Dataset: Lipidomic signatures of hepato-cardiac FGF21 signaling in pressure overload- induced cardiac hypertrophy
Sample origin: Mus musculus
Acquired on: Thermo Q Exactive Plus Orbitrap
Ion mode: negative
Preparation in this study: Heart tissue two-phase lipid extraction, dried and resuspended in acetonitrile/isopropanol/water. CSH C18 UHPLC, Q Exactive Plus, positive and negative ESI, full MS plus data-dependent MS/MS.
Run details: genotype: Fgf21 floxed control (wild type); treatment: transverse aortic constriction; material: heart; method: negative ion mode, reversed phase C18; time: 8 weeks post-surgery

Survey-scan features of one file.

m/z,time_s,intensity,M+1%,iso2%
163.8391,981,3.7e5,-,-
214.8508,981,3.2e5,-,-
211.8493,981,2.9e5,-,-
206.8784,981,2.7e5,-,-
214.8458,981,2.5e5,-,-
208.8483,981,2.3e5,-,-
336.8563,981,2.0e5,-,-
245.9032,981,2.0e5,-,-
153.8674,981,1.8e5,-,-
209.9483,981,1.6e5,-,-
211.8462,981,1.6e5,-,-
201.8012,981,1.3e5,-,-
189.8605,981,1.2e5,-,-
237.8674,981,1.2e5,-,-
167.8333,981,1.1e5,-,-
174.8279,981,1.1e5,-,-
236.8686,981,1.0e5,-,-
213.8464,981,9.0e4,-,-
222.8293,981,8.5e4,-,-
224.8706,981,6.9e4,-,-
230.9877,981,6.5e4,-,-
421.0124,981,6.5e4,-,-
232.9840,981,6.3e4,-,-
152.8854,981,6.2e4,-,-
193.8147,981,5.9e4,-,-
619.0422,981,5.7e4,-,-
367.0205,982,6.2e4,-,-
599.0350,982,5.7e4,-,-
365.0047,983,6.2e4,-,-
691.0421,983,6.0e4,-,-
191.0816,985,8.2e4,-,-
389.0062,985,6.7e4,-,-
235.1085,986,1.5e5,-,-
1004.8670,986,1.2e5,-,-
189.0660,986,5.8e4,-,-
221.1290,987,2.7e5,16,-
279.1716,987,1.9e5,-,-
275.1406,987,1.1e5,-,-
701.5851,987,8.1e4,-,-
237.1242,987,7.9e4,-,-
265.1559,987,6.6e4,-,-
217.0977,987,6.6e4,-,-
207.0768,987,6.3e4,-,-
215.0820,987,6.1e4,-,-
609.5581,988,2.8e5,28,-
581.5270,988,2.4e5,38,-
725.6423,988,2.1e5,54,-
176.0706,988,1.8e5,-,-
159.0552,988,1.7e5,-,-
253.1193,988,1.5e5,-,-
709.6471,988,1.2e5,-,-
1027.8673,988,1.2e5,52,-
205.0975,988,7.2e4,-,-
203.0818,988,6.9e4,-,-
673.0519,988,5.7e4,-,-
158.8849,989,2.3e5,-,-
233.9303,989,1.0e5,-,-
187.9409,990,6.2e4,-,-
327.1915,991,6.5e4,-,-
162.8872,992,6.3e4,-,-
230.9880,992,6.3e4,-,-
541.0510,992,6.1e4,-,-
220.8769,992,1.6e5,-,-
158.8919,993,2.8e5,-,-
164.8879,993,8.0e4,-,-
543.0467,993,7.5e4,-,-
517.0311,993,5.8e4,-,-
161.8844,994,3.8e5,-,-
184.8887,994,2.9e5,-,-
178.8873,994,1.2e5,-,-
161.8883,994,8.8e4,-,-
235.9305,994,7.4e4,-,-
338.8581,994,7.2e4,-,-
274.9960,994,6.8e4,-,-
269.0020,994,6.4e4,-,-
335.0141,994,6.3e4,-,-
263.7724,994,6.1e4,-,-
843.5935,994,6.0e4,61,-
234.9292,994,1.1e5,-,-
333.0186,994,9.0e4,-,-
515.0150,994,6.6e4,-,-
397.0311,994,6.5e4,-,-
255.0261,994,5.7e4,-,-
218.8773,995,1.1e5,-,-
381.0200,995,6.4e4,-,-
236.9299,996,1.6e5,-,-
172.8886,996,7.6e4,-,-
279.0064,996,5.7e4,-,-
298.9963,997,6.0e4,-,-
368.9997,997,6.9e4,-,-
347.0140,997,6.8e4,-,-
367.0040,998,8.3e4,-,-
207.1131,998,7.6e4,-,-
173.0709,998,5.9e4,-,-
511.0398,998,7.4e4,-,-
217.0976,998,6.4e4,-,-
249.8919,998,6.3e4,-,-
234.8196,998,6.1e4,-,-
220.8724,998,6.1e4,-,-
237.8674,998,5.7e4,-,-
163.8391,999,1.8e5,-,-
174.8278,999,7.4e4,-,-
205.0975,999,7.1e4,-,-
557.0625,999,6.1e4,-,-
639.0292,999,5.7e4,-,-
189.8604,1001,6.5e4,-,-
230.9874,1001,6.4e4,-,-
265.1558,1001,5.7e4,-,-
746.6148,1002,1.6e5,-,-
581.5270,1002,1.3e5,-,-
337.0298,1002,1.1e5,-,-
245.0042,1002,7.0e4,-,-
193.0973,1002,6.9e4,-,-
249.1244,1002,6.8e4,-,-
275.1405,1002,6.7e4,-,-
203.0818,1002,5.9e4,-,-
321.0182,1002,7.1e4,-,-
547.0584,1002,5.8e4,-,-
445.0320,1003,6.4e4,-,-
267.0064,1004,7.1e4,-,-
485.0246,1004,6.8e4,-,-
235.9305,1004,6.6e4,-,-
609.0386,1004,6.1e4,-,-
186.8870,1005,1.7e5,-,-
549.0377,1005,6.1e4,-,-
261.7753,1007,6.2e4,-,-
180.9883,1007,1.1e5,-,-
230.9882,1007,7.0e4,-,-
293.1797,1008,1.8e5,-,-
746.6128,1008,1.2e5,-,-
319.0025,1008,7.0e4,-,-
421.0121,1008,6.7e4,-,-
320.9982,1008,5.9e4,-,-
389.0060,1011,6.4e4,-,-
353.0047,1012,6.5e4,-,-
483.0457,1012,6.2e4,-,-
505.0124,1012,5.9e4,-,-
180.8894,1013,6.2e4,-,-
176.8584,1014,2.6e5,-,-
242.8233,1014,1.3e5,-,-
258.9009,1014,8.7e4,-,-
300.9919,1014,6.9e4,-,-
603.0477,1014,5.7e4,-,-
218.8772,1014,9.6e4,-,-
160.9726,1015,5.9e4,-,-
575.0531,1016,6.6e4,-,-
268.9857,1017,7.7e4,-,-
569.0244,1017,6.5e4,-,-
435.0276,1017,5.9e4,-,-
174.8279,1018,6.1e4,-,-
158.8919,1019,2.8e5,-,-
218.8773,1020,1.0e5,-,-
415.0216,1020,9.6e4,-,-
509.0443,1020,5.8e4,-,-
251.0112,1020,5.7e4,-,-
453.0184,1021,6.8e4,-,-
531.0471,1021,5.7e4,-,-
204.9886,1021,1.1e5,-,-
230.9878,1021,6.0e4,-,-
230.9312,1022,9.0e4,-,-
451.0027,1022,6.8e4,-,-
483.0089,1022,6.1e4,-,-
839.6200,1023,5.8e4,-,-
403.0215,1025,7.2e4,-,-
232.9295,1025,5.7e4,-,-
176.8584,1026,2.8e5,-,-
218.8772,1026,8.4e4,-,-
238.9321,1026,7.6e4,-,-
665.0439,1027,6.2e4,-,-
164.9957,1027,6.2e4,-,-
261.7753,1027,6.2e4,-,-
559.0217,1027,6.2e4,-,-
413.0059,1027,6.1e4,-,-
162.8379,1027,6.8e4,-,-
429.0371,1027,6.0e4,-,-
312.1675,1028,8.1e4,-,-
218.8773,1029,7.3e4,-,-
230.9881,1029,6.1e4,-,-
627.0293,1030,6.7e4,-,-
591.0478,1030,5.9e4,-,-
208.8484,1032,1.9e5,-,-
339.0088,1032,1.0e5,-,-
517.0311,1032,6.2e4,-,-
212.9973,1033,8.9e4,-,-
308.9981,1033,6.7e4,-,-
423.0080,1033,6.7e4,-,-
481.0130,1033,5.9e4,-,-
203.9402,1033,2.6e5,-,-
437.0233,1033,9.4e4,-,-
657.0571,1035,6.6e4,-,-
521.0442,1036,5.9e4,-,-
218.8773,1037,9.2e4,-,-
399.0273,1037,6.1e4,-,-
605.0439,1037,5.9e4,-,-
230.1030,1037,5.8e4,-,-
255.0261,1037,5.9e4,-,-
537.0180,1038,6.2e4,-,-
205.0086,1038,5.8e4,-,-
561.0189,1039,6.1e4,-,-
605.0632,1043,5.8e4,-,-
224.9982,1043,6.9e4,-,-
303.0074,1043,6.2e4,-,-
158.8919,1045,2.4e5,-,-
218.8772,1045,8.5e4,-,-
363.0094,1045,6.0e4,-,-
629.0254,1046,6.3e4,-,-
230.9880,1047,7.0e4,-,-
183.0086,1047,5.7e4,-,-
205.0085,1049,5.9e4,-,-
242.9876,1049,5.7e4,-,-
218.8772,1050,8.3e4,-,-
349.0136,1050,7.0e4,-,-
389.0060,1050,6.9e4,-,-
223.0193,1050,6.4e4,-,-
860.5914,1051,1.2e5,-,-
641.0450,1051,6.1e4,-,-
263.7724,1051,6.8e4,-,-
230.9876,1051,5.9e4,-,-
295.0013,1055,5.9e4,-,-
206.9719,1056,6.8e4,-,-
429.0370,1057,6.5e4,-,-
657.0568,1057,6.5e4,-,-
335.0140,1057,6.2e4,-,-
467.0340,1059,6.3e4,-,-
675.0473,1059,5.9e4,-,-
222.9994,1060,6.9e4,-,-
625.0499,1060,6.5e4,-,-
218.8772,1060,8.4e4,-,-
158.8919,1062,2.2e5,-,-
150.8883,1063,1.9e5,-,-
363.0295,1063,6.7e4,-,-
199.8502,1064,1.0e5,-,-
469.0295,1064,9.4e4,-,-
673.0514,1064,6.7e4,-,-
844.5965,1064,6.5e4,-,-
332.9983,1064,6.2e4,-,-
371.0151,1064,8.8e4,-,-
152.8853,1066,8.8e4,-,-
395.0154,1066,6.0e4,-,-
541.0309,1066,5.7e4,-,-
509.0442,1069,6.8e4,-,-
417.0174,1069,5.8e4,-,-
158.8919,1071,2.0e5,-,-
230.9877,1072,7.4e4,-,-
633.0374,1072,5.7e4,-,-
218.8773,1073,9.8e4,-,-
212.9973,1073,7.8e4,-,-
615.0463,1073,7.1e4,-,-
199.8502,1075,1.0e5,-,-
226.9944,1075,9.0e4,-,-
363.0092,1075,5.9e4,-,-
176.8584,1076,3.0e5,-,-
397.0311,1076,7.6e4,-,-
623.0543,1076,6.4e4,-,-
367.0041,1076,5.8e4,-,-
423.0080,1077,6.9e4,-,-
563.0535,1077,5.7e4,-,-
425.2588,1078,5.8e4,-,-
485.0245,1079,6.2e4,-,-
557.0254,1079,6.2e4,-,-
230.9881,1079,6.0e4,-,-
259.0010,1080,1.1e5,-,-
218.8772,1080,7.1e4,-,-
647.0531,1080,5.8e4,-,-
543.0465,1080,8.0e4,-,-
839.6196,1080,5.9e4,-,-
158.8918,1081,1.8e5,-,-
269.0055,1082,6.2e4,-,-
239.0143,1082,5.7e4,-,-
264.9908,1082,7.1e4,-,-
417.0374,1082,5.7e4,-,-
569.0243,1083,6.0e4,-,-
158.8918,1084,2.2e5,-,-
577.0320,1084,6.9e4,-,-
421.0122,1085,6.8e4,-,-
199.8501,1087,8.0e4,-,-
507.0282,1088,5.8e4,-,-
224.9951,1092,6.3e4,-,-
271.0211,1094,5.8e4,-,-
199.8501,1094,6.9e4,-,-
389.0059,1094,6.4e4,-,-
315.0077,1095,7.6e4,-,-
449.0234,1095,6.0e4,-,-
192.9885,1096,1.1e5,-,-
844.5964,1096,6.0e4,-,-
391.0025,1096,6.8e4,-,-
212.9972,1097,7.7e4,-,-
245.0041,1097,6.7e4,-,-
158.8918,1098,1.8e5,-,-
1044.8573,1098,9.8e4,-,-
301.0119,1098,7.1e4,-,-
381.0200,1098,6.5e4,-,-
599.0348,1098,6.3e4,-,-
509.0238,1098,6.1e4,-,-
365.0047,1098,5.9e4,-,-
230.9881,1099,6.9e4,-,-
183.0082,1099,6.1e4,-,-
258.9008,1099,6.0e4,-,-
176.8583,1099,2.3e5,-,-
601.0308,1099,6.6e4,-,-
533.0425,1100,7.4e4,-,-
523.0226,1100,6.3e4,-,-
307.1953,1100,5.8e4,-,-
293.1797,1101,2.4e5,-,-
483.0455,1101,5.7e4,-,-
481.0129,1101,7.0e4,-,-
603.0476,1101,5.8e4,-,-
411.0099,1101,5.7e4,-,-
551.0334,1103,7.3e4,-,-
158.8918,1105,1.7e5,-,-
199.8500,1105,5.9e4,-,-
473.2829,1106,8.6e4,-,-
175.0866,1107,5.8e4,-,-
455.0143,1107,8.6e4,-,-
279.0064,1107,6.5e4,-,-
174.0761,1107,6.0e4,-,-
843.5935,1108,9.2e4,-,-
212.9973,1108,7.2e4,-,-
341.2070,1108,6.5e4,-,-
208.8484,1108,1.7e5,-,-
199.8502,1108,6.6e4,-,-
597.0557,1108,6.4e4,-,-
613.0505,1109,5.8e4,-,-
557.0254,1110,6.0e4,-,-
230.9877,1111,6.9e4,-,-
513.0191,1111,6.5e4,-,-
583.0398,1112,7.8e4,-,-
453.0184,1112,6.3e4,-,-
675.0470,1112,6.1e4,-,-
327.1806,1113,2.6e5,-,-
300.9919,1113,6.3e4,-,-
326.1841,1113,1.3e5,-,-
382.1312,1114,1.1e5,-,-
358.9956,1114,5.7e4,-,-
839.6195,1115,8.0e4,-,-
225.9261,1115,6.1e4,-,-
481.0296,1115,5.9e4,-,-
365.0247,1116,7.7e4,-,-
332.9982,1116,6.7e4,-,-
351.0091,1117,1.2e5,-,-
254.0057,1117,6.3e4,-,-
353.0046,1117,6.1e4,-,-
569.0241,1117,6.1e4,-,-
657.0567,1117,5.7e4,-,-
269.0021,1118,6.6e4,-,-
381.2323,1119,1.2e5,-,-
451.0391,1119,8.0e4,-,-
645.3273,1119,6.8e4,-,-
411.0946,1119,6.4e4,-,-
293.1797,1119,2.7e5,-,-
396.1466,1119,1.8e5,-,-
659.3429,1119,7.2e4,-,-
183.0088,1119,7.1e4,-,-
212.9971,1119,6.9e4,-,-
461.0436,1119,6.1e4,-,-
417.0171,1119,5.9e4,-,-
571.0411,1119,5.9e4,-,-
691.0419,1119,5.7e4,-,-
323.1691,1120,6.8e4,-,-
385.0312,1121,5.7e4,-,-
424.1782,1122,1.1e5,-,-
425.1103,1122,8.2e4,-,-
747.6091,1122,1.4e5,-,-
425.2585,1122,7.3e4,-,-
321.0182,1122,6.9e4,-,-
164.9957,1122,5.9e4,-,-
515.0513,1122,5.8e4,-,-
176.8583,1123,2.1e5,-,-
547.0583,1123,6.1e4,-,-
165.8362,1123,5.8e4,-,-
397.2270,1124,1.3e5,-,-
187.0966,1124,5.7e4,-,-
673.3584,1125,8.0e4,37,-
726.6456,1125,6.9e4,-,-
1011.7814,1125,6.2e4,-,-
298.1566,1125,3.6e5,-,-
313.1649,1125,1.9e5,-,-
764.6075,1125,9.4e4,-,-
307.1953,1125,7.5e4,-,-
207.0043,1125,7.4e4,-,-
295.1376,1125,6.3e4,-,-
591.0477,1125,6.3e4,-,-
297.1466,1126,2.8e5,-,-
651.0487,1126,6.2e4,-,-
559.0213,1126,6.0e4,-,-
1045.8607,1127,5.8e4,-,-
279.1637,1128,3.1e5,-,-
337.2062,1128,1.7e5,-,-
353.2160,1128,1.3e5,-,-
743.6359,1128,1.0e5,-,-
435.0277,1128,5.9e4,-,-
176.8584,1128,1.8e5,-,-
309.1746,1129,2.6e5,26,-
356.9994,1129,7.5e4,-,-
299.1490,1130,9.3e4,-,-
1025.7972,1130,7.5e4,-,-
353.2009,1130,2.3e5,19,-
746.6139,1130,1.8e5,-,-
341.1962,1130,1.6e5,-,-
321.2109,1130,6.8e4,-,-
